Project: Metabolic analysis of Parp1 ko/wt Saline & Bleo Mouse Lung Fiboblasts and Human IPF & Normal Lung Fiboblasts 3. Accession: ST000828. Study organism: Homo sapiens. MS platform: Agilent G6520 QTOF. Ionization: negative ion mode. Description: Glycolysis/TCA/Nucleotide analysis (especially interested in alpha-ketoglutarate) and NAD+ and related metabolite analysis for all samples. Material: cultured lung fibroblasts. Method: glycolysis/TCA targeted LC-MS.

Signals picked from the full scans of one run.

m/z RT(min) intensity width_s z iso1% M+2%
116.929 18.88 5.3e2 34 - - -
248.045 18.89 7.5e2 31 - - -
339.026 18.92 4.9e2 13 - - -
433.291 18.92 4.9e2 13 - - -
259.923 18.92 4.9e2 13 - - -
263.052 18.94 5.2e2 4 - - -
155.946 18.96 8.3e2 8 - - -
156.945 18.96 6.0e2 19 - - -
444.240 18.96 5.3e2 17 - - -
171.136 18.97 9.9e2 50 - - -
693.968 18.97 7.2e2 21 - - -
305.023 18.97 6.5e2 7 - - -
1063.012 18.97 6.2e2 6 - - -
882.019 18.97 5.9e2 66 - - -
1177.236 18.97 5.4e2 29 - - -
241.216 19.01 9.5e2 63 - - -
133.006 19.01 7.8e2 9 - - -
177.040 19.01 6.2e2 18 - - -
253.218 19.01 5.0e2 12 - - -
276.023 19.04 9.7e2 6 - - -
856.979 19.04 7.6e2 22 - - -
277.025 19.04 6.3e2 14 - - -
208.069 19.04 6.2e2 18 - - -
171.102 19.06 9.0e2 43 - - -
257.820 19.07 7.4e2 18 - - -
470.254 19.07 6.9e2 46 - - -
219.845 19.07 6.5e2 30 - - -
257.925 19.07 6.4e2 6 - - -
489.282 19.09 6.7e2 23 - - -
994.030 19.09 5.2e2 5 - - -
85.029 19.14 9.0e2 13 - - -
208.072 19.14 6.9e2 21 - - -
371.971 19.14 6.0e2 12 - - -
472.247 19.14 5.9e2 40 - - -
223.022 19.14 5.5e2 9 - - -
330.913 19.16 6.7e2 9 - - -
940.002 19.16 6.0e2 14 - - -
73.030 19.16 5.5e2 13 - - -
502.924 19.16 5.2e2 7 - - -
425.092 19.17 5.6e2 12 - - -
